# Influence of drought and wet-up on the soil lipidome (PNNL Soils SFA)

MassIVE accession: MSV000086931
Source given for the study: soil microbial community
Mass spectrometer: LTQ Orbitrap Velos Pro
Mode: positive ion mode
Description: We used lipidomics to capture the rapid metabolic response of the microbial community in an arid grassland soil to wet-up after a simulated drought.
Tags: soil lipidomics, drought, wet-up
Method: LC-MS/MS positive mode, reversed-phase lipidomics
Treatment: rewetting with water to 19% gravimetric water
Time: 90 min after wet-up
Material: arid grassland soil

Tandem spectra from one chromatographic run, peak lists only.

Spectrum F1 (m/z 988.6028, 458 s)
{504.360, 9};
{603.332, 3};
{746.589, 8};
{802.577, 4};
{830.329, 3};
{849.614, 4};
{851.589, 5};
{852.501, 4};
{901.468, 6};
{902.714, 4};
{912.708, 5};
{917.613, 4};
{920.646, 9};
{921.585, 10};
{925.511, 4};
{930.650, 9};
{932.656, 3};
{934.755, 5};
{935.667, 4};
{942.686, 3};
{944.630, 10};
{952.646, 15};
{953.641, 19};
{956.682, 5};
{960.700, 6};
{961.636, 4};
{970.587, 100};
{971.596, 43}

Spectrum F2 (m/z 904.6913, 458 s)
{173.073, 5};
{231.072, 24};
{233.104, 6};
{289.115, 11};
{291.192, 8};
{347.137, 12};
{349.207, 7};
{367.259, 3};
{405.276, 7};
{407.280, 7};
{425.285, 4};
{463.314, 3};
{465.348, 5};
{483.385, 3};
{521.451, 2};
{523.447, 4};
{541.371, 4};
{581.471, 2};
{599.425, 3};
{835.454, 2};
{836.526, 5};
{868.499, 6};
{869.557, 2};
{872.450, 2};
{886.543, 45};
{887.629, 100}

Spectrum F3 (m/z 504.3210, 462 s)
{133.055, 2};
{236.067, 3};
{274.253, 3};
{356.193, 13};
{430.170, 100};
{430.784, 24};
{436.086, 4};
{445.318, 7};
{454.318, 23};
{486.377, 29};
{487.297, 51};
{495.743, 3}

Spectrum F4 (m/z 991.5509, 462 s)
{97.988, 3};
{131.172, 2};
{134.074, 2};
{211.081, 4};
{371.689, 3};
{402.692, 3};
{441.445, 3};
{507.269, 100};
{508.266, 4};
{588.407, 3};
{673.412, 3};
{699.894, 3};
{821.297, 3}

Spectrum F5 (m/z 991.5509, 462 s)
{507.292, 100};
{843.594, 3};
{972.742, 2};
{973.718, 8}

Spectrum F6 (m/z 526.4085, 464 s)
{109.083, 2};
{115.044, 4};
{139.007, 4};
{149.057, 5};
{151.083, 4};
{167.064, 11};
{195.036, 57};
{237.154, 2};
{256.265, 3};
{281.114, 100};
{290.204, 9};
{358.202, 15};
{478.392, 7};
{482.407, 4};
{508.398, 12};
{509.499, 5};
{526.416, 92}

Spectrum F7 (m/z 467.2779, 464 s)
{133.027, 100};
{147.096, 8};
{153.074, 2};
{213.151, 6};
{231.086, 4};
{279.135, 6};
{281.206, 4};
{285.142, 4};
{303.134, 5};
{317.170, 3};
{319.158, 15};
{333.171, 18};
{399.313, 2};
{431.415, 2};
{448.265, 2};
{449.304, 20}

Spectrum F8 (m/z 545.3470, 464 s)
{274.302, 3};
{291.105, 3};
{341.254, 3};
{375.079, 3};
{409.279, 3};
{421.234, 6};
{425.287, 3};
{443.354, 6};
{453.361, 3};
{457.319, 3};
{459.281, 5};
{461.331, 5};
{475.438, 3};
{476.488, 4};
{477.283, 17};
{485.444, 5};
{486.279, 11};
{487.447, 5};
{488.364, 15};
{489.329, 16};
{499.555, 3};
{501.380, 6};
{509.345, 14};
{513.535, 3};
{517.433, 4};
{526.356, 10};
{527.384, 100};
{528.512, 3}

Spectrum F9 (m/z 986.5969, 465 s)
{285.035, 7};
{290.337, 14};
{462.356, 23};
{493.339, 11};
{502.323, 33};
{587.526, 13};
{592.105, 10};
{594.495, 12};
{597.463, 11};
{632.683, 13};
{686.248, 7};
{706.600, 8};
{707.506, 7};
{728.826, 25};
{730.522, 15};
{808.366, 19};
{815.501, 30};
{828.542, 7};
{838.549, 12};
{839.324, 9};
{849.622, 14};
{862.520, 12};
{932.857, 7};
{943.550, 7};
{950.743, 15};
{951.637, 16};
{968.688, 100};
{969.507, 38}

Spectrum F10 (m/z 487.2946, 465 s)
{133.046, 100};
{134.013, 67};
{135.026, 15};
{138.973, 6};
{140.082, 4};
{147.005, 9};
{148.067, 8};
{153.018, 4};
{168.999, 14};
{170.079, 9};
{171.010, 7};
{187.109, 5};
{188.082, 4};
{244.183, 4};
{280.093, 5};
{287.171, 4};
{305.182, 5};
{333.129, 4};
{334.143, 10};
{335.194, 19};
{336.195, 8};
{337.177, 10};
{351.119, 10};
{352.130, 30};
{353.215, 36};
{468.423, 14};
{469.331, 27};
{470.380, 9}

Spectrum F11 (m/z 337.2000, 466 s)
{99.033, 4};
{111.123, 3};
{127.083, 3};
{133.042, 100};
{135.106, 2};
{149.067, 60};
{153.051, 14};
{169.120, 2};
{171.047, 50};
{187.020, 3};
{189.048, 83};
{199.094, 3};
{201.197, 4};
{217.167, 3};
{301.209, 6};
{319.211, 14}

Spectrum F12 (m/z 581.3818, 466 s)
{217.083, 4};
{251.075, 4};
{355.237, 3};
{361.167, 3};
{373.264, 5};
{377.228, 5};
{389.188, 7};
{411.283, 4};
{427.315, 6};
{431.319, 3};
{441.278, 21};
{445.311, 11};
{457.239, 15};
{477.456, 2};
{479.281, 9};
{495.363, 15};
{497.372, 7};
{509.389, 6};
{511.387, 4};
{512.503, 7};
{513.373, 100};
{523.488, 2};
{525.357, 9};
{545.359, 8};
{549.417, 2};
{562.428, 6};
{563.405, 47};
{581.383, 6}

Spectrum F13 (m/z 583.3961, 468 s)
{291.154, 4};
{307.179, 8};
{357.269, 5};
{363.192, 11};
{375.233, 8};
{391.266, 5};
{413.342, 3};
{429.307, 4};
{431.395, 7};
{441.334, 7};
{443.308, 7};
{445.325, 2};
{447.305, 10};
{459.327, 18};
{479.329, 4};
{481.444, 4};
{495.365, 3};
{497.416, 22};
{499.360, 5};
{513.431, 6};
{514.562, 16};
{515.364, 100};
{523.281, 24};
{524.294, 5};
{527.381, 6};
{547.434, 9};
{564.504, 8};
{565.422, 52}

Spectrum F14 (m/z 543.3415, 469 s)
{297.094, 2};
{323.175, 4};
{348.274, 2};
{422.321, 3};
{423.230, 3};
{450.377, 2};
{455.350, 4};
{457.320, 2};
{459.342, 5};
{468.297, 3};
{469.466, 4};
{471.371, 3};
{475.307, 8};
{483.446, 4};
{485.444, 9};
{486.431, 100};
{487.409, 73};
{488.434, 3};
{495.456, 3};
{497.424, 3};
{507.380, 4};
{511.369, 2};
{513.408, 3};
{515.373, 2};
{524.452, 6};
{525.398, 37};
{534.932, 2}

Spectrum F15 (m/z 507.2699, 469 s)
{251.147, 4};
{303.076, 6};
{367.189, 3};
{371.320, 7};
{379.203, 3};
{383.288, 5};
{405.280, 5};
{407.308, 3};
{421.276, 3};
{423.328, 4};
{435.325, 5};
{437.331, 4};
{439.349, 18};
{447.299, 5};
{449.411, 4};
{451.237, 18};
{461.396, 4};
{463.312, 5};
{465.403, 3};
{471.392, 13};
{472.391, 4};
{475.327, 4};
{479.438, 3};
{488.522, 8};
{489.389, 100};
{490.408, 8};
{491.129, 5};
{498.811, 3}

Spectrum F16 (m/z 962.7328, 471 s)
{231.077, 24};
{233.159, 8};
{247.230, 3};
{289.223, 16};
{291.164, 9};
{347.321, 12};
{349.319, 7};
{367.376, 2};
{405.219, 8};
{407.309, 4};
{425.373, 4};
{463.363, 5};
{465.469, 5};
{483.420, 3};
{521.268, 3};
{523.451, 4};
{541.569, 4};
{581.601, 4};
{599.456, 5};
{639.604, 3};
{657.533, 4};
{893.613, 5};
{894.612, 9};
{904.607, 3};
{926.663, 4};
{927.666, 7};
{944.601, 43};
{945.673, 100}

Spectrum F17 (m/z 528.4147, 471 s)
{125.132, 3};
{138.982, 5};
{139.997, 4};
{149.055, 5};
{150.170, 4};
{151.150, 4};
{152.157, 3};
{167.117, 4};
{168.102, 3};
{195.062, 60};
{196.054, 54};
{197.092, 23};
{254.240, 3};
{280.228, 3};
{281.126, 59};
{282.131, 100};
{283.125, 60};
{358.288, 5};
{359.213, 14};
{360.233, 13};
{479.471, 3};
{480.416, 15};
{483.438, 3};
{484.508, 8};
{492.304, 2};
{510.481, 16}

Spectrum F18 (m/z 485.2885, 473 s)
{111.130, 2};
{123.080, 3};
{133.039, 100};
{139.067, 4};
{147.079, 11};
{151.070, 4};
{153.094, 4};
{165.041, 2};
{169.009, 18};
{187.089, 8};
{243.095, 4};
{279.099, 5};
{285.073, 5};
{303.253, 4};
{315.119, 4};
{333.127, 17};
{335.153, 9};
{351.139, 46};
{467.305, 8}

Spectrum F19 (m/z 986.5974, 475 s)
{115.075, 61};
{130.045, 48};
{132.102, 100};
{160.023, 50};
{240.154, 54};
{281.114, 57};
{372.723, 66};
{596.974, 60};
{701.596, 66};
{924.945, 54}

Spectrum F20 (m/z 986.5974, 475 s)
{435.079, 3};
{457.376, 4};
{466.486, 5};
{474.475, 7};
{475.398, 5};
{651.455, 3};
{661.441, 4};
{844.502, 3};
{884.631, 3};
{890.193, 3};
{900.599, 4};
{902.446, 5};
{908.747, 4};
{909.981, 4};
{915.621, 4};
{917.502, 10};
{918.590, 18};
{924.454, 4};
{928.747, 7};
{933.712, 5};
{942.729, 4};
{950.503, 21};
{951.714, 17};
{954.721, 7};
{955.809, 4};
{967.723, 14};
{968.697, 100};
{969.749, 24}

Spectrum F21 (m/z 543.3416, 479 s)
{331.222, 3};
{368.331, 3};
{403.336, 2};
{413.262, 3};
{419.186, 3};
{427.280, 2};
{441.203, 5};
{455.250, 5};
{457.282, 3};
{459.267, 3};
{467.504, 3};
{473.365, 4};
{474.199, 4};
{475.225, 15};
{483.313, 5};
{485.202, 9};
{486.337, 15};
{487.307, 12};
{489.366, 4};
{497.434, 5};
{499.387, 4};
{501.314, 3};
{507.398, 14};
{513.358, 2};
{515.444, 3};
{524.539, 20};
{525.344, 100};
{526.366, 5}

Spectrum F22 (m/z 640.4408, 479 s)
{181.099, 4};
{199.084, 26};
{341.223, 4};
{379.280, 8};
{397.242, 92};
{397.893, 2};
{415.255, 4};
{539.350, 6};
{577.385, 14};
{582.480, 3};
{583.341, 3};
{584.308, 10};
{595.405, 100};
{622.413, 10}

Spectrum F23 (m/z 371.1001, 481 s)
{147.080, 4};
{149.045, 7};
{247.095, 2};
{266.998, 100};
{268.977, 4};
{281.050, 12};
{285.009, 81};
{299.062, 4};
{315.158, 4};
{339.039, 4};
{355.069, 89}

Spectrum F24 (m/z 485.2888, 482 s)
{111.051, 3};
{123.028, 3};
{133.031, 100};
{138.990, 4};
{147.034, 11};
{151.111, 5};
{153.123, 3};
{165.057, 3};
{168.997, 18};
{187.133, 7};
{239.210, 2};
{243.238, 5};
{279.113, 5};
{285.168, 3};
{303.279, 3};
{315.200, 4};
{333.157, 19};
{335.272, 10};
{351.172, 47};
{397.361, 3};
{417.359, 7};
{429.345, 4};
{449.232, 7};
{466.460, 3};
{467.310, 36}

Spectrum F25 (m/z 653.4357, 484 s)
{309.235, 4};
{349.295, 8};
{376.217, 4};
{397.287, 15};
{407.408, 5};
{427.306, 4};
{499.339, 9};
{506.405, 10};
{509.363, 5};
{516.352, 5};
{523.174, 7};
{529.193, 4};
{551.404, 4};
{565.144, 6};
{567.387, 9};
{577.513, 9};
{584.554, 4};
{585.390, 37};
{595.459, 40};
{597.299, 10};
{598.256, 5};
{607.565, 6};
{617.467, 11};
{621.647, 5};
{625.493, 14};
{635.415, 100};
{636.221, 4};
{653.429, 14}

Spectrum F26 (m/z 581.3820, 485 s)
{147.117, 2};
{239.047, 3};
{295.109, 2};
{309.133, 2};
{337.023, 13};
{373.200, 3};
{389.195, 8};
{393.086, 30};
{457.258, 4};
{469.117, 13};
{513.322, 4};
{525.180, 100}

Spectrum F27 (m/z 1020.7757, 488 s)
{231.200, 13};
{233.233, 5};
{289.113, 9};
{291.194, 7};
{305.175, 4};
{347.304, 5};
{349.203, 6};
{405.392, 5};
{463.144, 5};
{465.319, 5};
{523.354, 6};
{581.503, 6};
{698.729, 8};
{700.660, 4};
{714.642, 4};
{715.760, 5};
{858.933, 5};
{882.636, 5};
{945.739, 7};
{951.651, 6};
{952.680, 12};
{976.824, 7};
{984.849, 5};
{988.617, 8};
{990.779, 4};
{992.193, 7};
{1002.677, 69};
{1003.812, 100}

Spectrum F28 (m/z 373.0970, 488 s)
{117.969, 3};
{149.045, 4};
{151.041, 5};
{186.900, 4};
{199.018, 3};
{217.086, 14};
{219.103, 3};
{230.764, 3};
{231.795, 3};
{235.096, 33};
{261.112, 4};
{266.998, 23};
{267.999, 16};
{268.996, 100};
{269.115, 3};
{281.052, 3};
{283.048, 16};
{285.009, 17};
{286.009, 16};
{287.006, 73};
{289.142, 6};
{294.354, 3};
{299.126, 5};
{317.136, 8};
{337.177, 4};
{355.189, 17};
{357.066, 59};
{373.095, 5}

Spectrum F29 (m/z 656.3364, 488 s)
{588.390, 7};
{589.349, 4};
{598.458, 5};
{600.385, 2};
{607.421, 28};
{612.471, 2};
{620.476, 4};
{621.503, 2};
{624.506, 2};
{628.434, 2};
{637.447, 5};
{638.508, 45};
{639.357, 100}

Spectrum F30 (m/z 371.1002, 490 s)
{149.045, 6};
{247.096, 2};
{266.998, 100};
{268.978, 3};
{281.050, 11};
{285.009, 75};
{299.062, 5};
{315.159, 2};
{339.038, 4};
{355.069, 85}

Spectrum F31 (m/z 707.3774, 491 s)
{499.206, 7};
{513.216, 3};
{555.291, 11};
{567.257, 13};
{569.344, 3};
{571.279, 20};
{581.292, 10};
{582.700, 3};
{583.308, 15};
{594.452, 5};
{605.285, 27};
{619.379, 20};
{621.364, 6};
{623.386, 8};
{637.453, 6};
{638.688, 13};
{639.370, 100};
{640.425, 2};
{649.410, 5};
{651.314, 24};
{671.584, 3};
{689.322, 51}

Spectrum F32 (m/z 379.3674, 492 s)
{191.165, 1};
{197.060, 1};
{239.144, 1};
{263.222, 1};
{277.142, 1};
{281.169, 1};
{287.240, 1};
{291.113, 1};
{295.160, 1};
{307.322, 1};
{309.346, 1};
{319.166, 3};
{320.126, 4};
{321.149, 1};
{323.145, 2};
{333.281, 1};
{337.177, 1};
{343.261, 1};
{361.194, 18};
{362.308, 2};
{379.362, 100}

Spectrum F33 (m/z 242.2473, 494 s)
{113.109, 9};
{185.177, 22};
{185.977, 11};
{186.904, 25};
{198.924, 16};
{206.081, 66};
{224.200, 100};
{225.224, 20};
{227.045, 25};
{235.974, 27};
{238.164, 54}

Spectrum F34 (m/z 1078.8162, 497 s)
{231.056, 12};
{233.167, 4};
{289.171, 19};
{291.148, 6};
{347.156, 15};
{349.170, 5};
{405.281, 7};
{521.438, 6};
{541.521, 5};
{592.476, 7};
{599.470, 4};
{606.240, 5};
{639.499, 4};
{655.583, 5};
{657.548, 6};
{677.613, 45};
{773.899, 6};
{790.634, 14};
{831.595, 5};
{889.653, 15};
{890.762, 7};
{908.587, 6};
{966.904, 8};
{1006.850, 22};
{1007.956, 6};
{1010.679, 7};
{1060.668, 65};
{1061.797, 100}

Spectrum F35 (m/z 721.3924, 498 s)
{343.236, 3};
{359.214, 4};
{429.367, 3};
{513.267, 19};
{563.347, 5};
{569.386, 7};
{581.316, 60};
{585.336, 17};
{589.523, 4};
{597.326, 30};
{607.563, 9};
{608.526, 6};
{619.372, 45};
{621.581, 3};
{635.406, 7};
{636.616, 4};
{637.441, 20};
{647.421, 3};
{651.373, 7};
{652.524, 11};
{653.394, 100};
{654.007, 3};
{663.532, 8};
{665.360, 41};
{685.489, 9};
{702.681, 22};
{703.510, 79};
{704.654, 4}

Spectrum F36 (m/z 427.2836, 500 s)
{285.168, 4};
{301.246, 3};
{303.101, 100};
{339.268, 2};
{343.211, 3};
{353.312, 2};
{357.217, 13};
{359.197, 29};
{367.272, 3};
{371.193, 24};
{381.382, 4};
{391.294, 9};
{399.336, 3};
{409.319, 56};
{410.333, 2}

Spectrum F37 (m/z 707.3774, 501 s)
{463.326, 3};
{499.314, 6};
{513.320, 3};
{549.267, 2};
{555.348, 6};
{567.360, 13};
{569.328, 3};
{571.300, 17};
{581.262, 10};
{583.169, 16};
{593.419, 2};
{594.442, 6};
{605.289, 21};
{619.388, 18};
{621.359, 6};
{623.445, 7};
{637.339, 6};
{639.233, 100};
{640.098, 3};
{647.614, 2};
{649.292, 6};
{651.334, 22};
{671.517, 6};
{688.521, 9};
{689.428, 53};
{690.523, 2}

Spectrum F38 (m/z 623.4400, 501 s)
{479.328, 5};
{547.316, 45};
{554.399, 2};
{555.337, 7};
{565.341, 100};
{567.341, 3};
{587.264, 3};
{605.342, 28};
{606.350, 2}

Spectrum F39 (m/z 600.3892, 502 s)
{215.235, 5};
{243.223, 6};
{261.196, 15};
{327.340, 5};
{345.343, 6};
{391.360, 11};
{409.265, 27};
{427.347, 9};
{433.450, 7};
{459.413, 17};
{476.432, 6};
{477.346, 16};
{479.218, 5};
{495.443, 7};
{496.668, 5};
{497.338, 55};
{498.334, 6};
{514.445, 16};
{515.345, 92};
{521.434, 7};
{531.425, 6};
{532.427, 25};
{547.399, 11};
{564.563, 19};
{565.398, 85};
{581.523, 15};
{582.446, 100};
{583.422, 66}

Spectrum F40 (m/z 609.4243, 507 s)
{465.300, 8};
{483.352, 2};
{496.425, 4};
{533.394, 4};
{541.378, 5};
{549.683, 2};
{551.379, 100};
{573.492, 3};
{590.660, 3};
{591.448, 24};
{609.425, 7}

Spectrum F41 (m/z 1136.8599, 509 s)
{233.218, 4};
{289.097, 17};
{291.227, 7};
{349.275, 5};
{367.287, 5};
{405.249, 8};
{407.202, 11};
{425.281, 5};
{465.342, 8};
{581.482, 5};
{661.305, 5};
{773.592, 7};
{830.361, 5};
{884.654, 5};
{1034.892, 4};
{1036.638, 6};
{1050.629, 5};
{1060.764, 6};
{1067.562, 11};
{1068.675, 9};
{1076.632, 5};
{1078.400, 5};
{1092.791, 10};
{1100.844, 10};
{1104.732, 6};
{1118.774, 100};
{1119.894, 76};
{1128.294, 5}

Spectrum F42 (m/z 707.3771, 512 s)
{350.338, 2};
{463.306, 11};
{499.200, 5};
{513.299, 3};
{549.311, 2};
{555.225, 8};
{563.387, 3};
{567.279, 12};
{569.147, 5};
{571.234, 30};
{576.504, 5};
{581.246, 10};
{583.258, 13};
{593.571, 4};
{594.471, 20};
{605.293, 23};
{619.296, 19};
{621.322, 6};
{623.332, 9};
{631.322, 2};
{637.363, 6};
{639.250, 100};
{649.368, 6};
{651.347, 21};
{671.420, 6};
{688.775, 19};
{689.456, 51};
{690.442, 3}

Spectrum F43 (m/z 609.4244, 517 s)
{397.209, 6};
{411.288, 2};
{465.276, 9};
{483.272, 3};
{496.399, 5};
{533.369, 3};
{541.364, 7};
{549.402, 3};
{550.799, 14};
{551.414, 100};
{553.173, 4};
{573.445, 4};
{590.526, 3};
{591.460, 32}

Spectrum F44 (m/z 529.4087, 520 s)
{363.412, 3};
{381.331, 26};
{399.289, 4};
{437.386, 95};
{455.389, 50};
{473.345, 3};
{511.409, 100}

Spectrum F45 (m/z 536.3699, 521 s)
{184.008, 71};
{467.378, 3};
{468.340, 11};
{476.205, 3};
{517.557, 5};
{518.402, 100};
{519.337, 3}

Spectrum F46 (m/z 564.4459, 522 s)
{357.196, 8};
{360.241, 5};
{371.238, 7};
{373.096, 6};
{395.244, 6};
{410.168, 7};
{423.323, 5};
{425.201, 6};
{427.344, 5};
{429.327, 16};
{440.392, 6};
{441.214, 28};
{477.302, 7};
{478.262, 13};
{479.322, 19};
{480.302, 10};
{481.440, 9};
{495.376, 41};
{496.320, 100};
{497.291, 86};
{506.450, 6};
{508.429, 6};
{518.530, 7};
{519.420, 6};
{528.685, 10};
{529.422, 67};
{546.448, 82};
{547.335, 65}

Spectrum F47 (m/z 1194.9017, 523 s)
{289.179, 14};
{291.100, 9};
{347.230, 13};
{349.200, 6};
{405.282, 10};
{407.358, 13};
{463.328, 8};
{465.306, 9};
{523.347, 6};
{574.453, 8};
{599.299, 6};
{650.640, 6};
{870.821, 7};
{982.497, 6};
{990.954, 5};
{1002.834, 5};
{1033.881, 11};
{1082.787, 5};
{1118.511, 5};
{1125.735, 7};
{1132.817, 5};
{1136.951, 13};
{1150.940, 9};
{1158.681, 21};
{1162.818, 12};
{1176.719, 100};
{1177.883, 62};
{1185.530, 6}

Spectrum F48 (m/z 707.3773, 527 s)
{350.373, 3};
{358.273, 3};
{463.349, 17};
{499.202, 5};
{513.226, 5};
{555.193, 5};
{563.443, 4};
{567.287, 18};
{571.263, 26};
{576.451, 10};
{581.293, 12};
{583.242, 17};
{593.503, 4};
{594.468, 32};
{605.308, 33};
{619.321, 12};
{621.365, 7};
{623.383, 10};
{637.401, 8};
{638.516, 13};
{639.365, 100};
{649.434, 10};
{651.269, 25};
{671.488, 10};
{679.587, 3};
{688.613, 21};
{689.479, 86};
{690.411, 4}

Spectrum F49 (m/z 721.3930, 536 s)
{427.380, 2};
{513.240, 9};
{563.355, 2};
{569.315, 14};
{581.305, 27};
{585.319, 15};
{597.282, 14};
{608.559, 2};
{619.400, 40};
{635.435, 5};
{637.415, 14};
{651.714, 3};
{653.338, 100};
{654.332, 2};
{663.343, 8};
{664.632, 2};
{665.413, 23};
{685.568, 4};
{702.766, 14};
{703.519, 54};
{704.634, 4}

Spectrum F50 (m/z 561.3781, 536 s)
{145.005, 15};
{177.001, 100};
{251.059, 9};
{487.357, 4};
{493.327, 7};
{542.410, 3};
{543.420, 13}

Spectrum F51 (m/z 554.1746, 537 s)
{167.092, 7};
{335.178, 5};
{360.288, 6};
{361.219, 10};
{362.202, 13};
{363.258, 8};
{417.297, 6};
{418.286, 12};
{419.325, 12};
{429.336, 8};
{430.337, 18};
{431.286, 18};
{469.296, 11};
{484.430, 5};
{485.373, 19};
{486.373, 85};
{487.334, 94};
{495.338, 80};
{497.502, 9};
{498.409, 7};
{499.337, 18};
{509.302, 6};
{511.385, 16};
{513.346, 12};
{519.443, 14};
{536.429, 28};
{537.416, 100};
{538.554, 7}
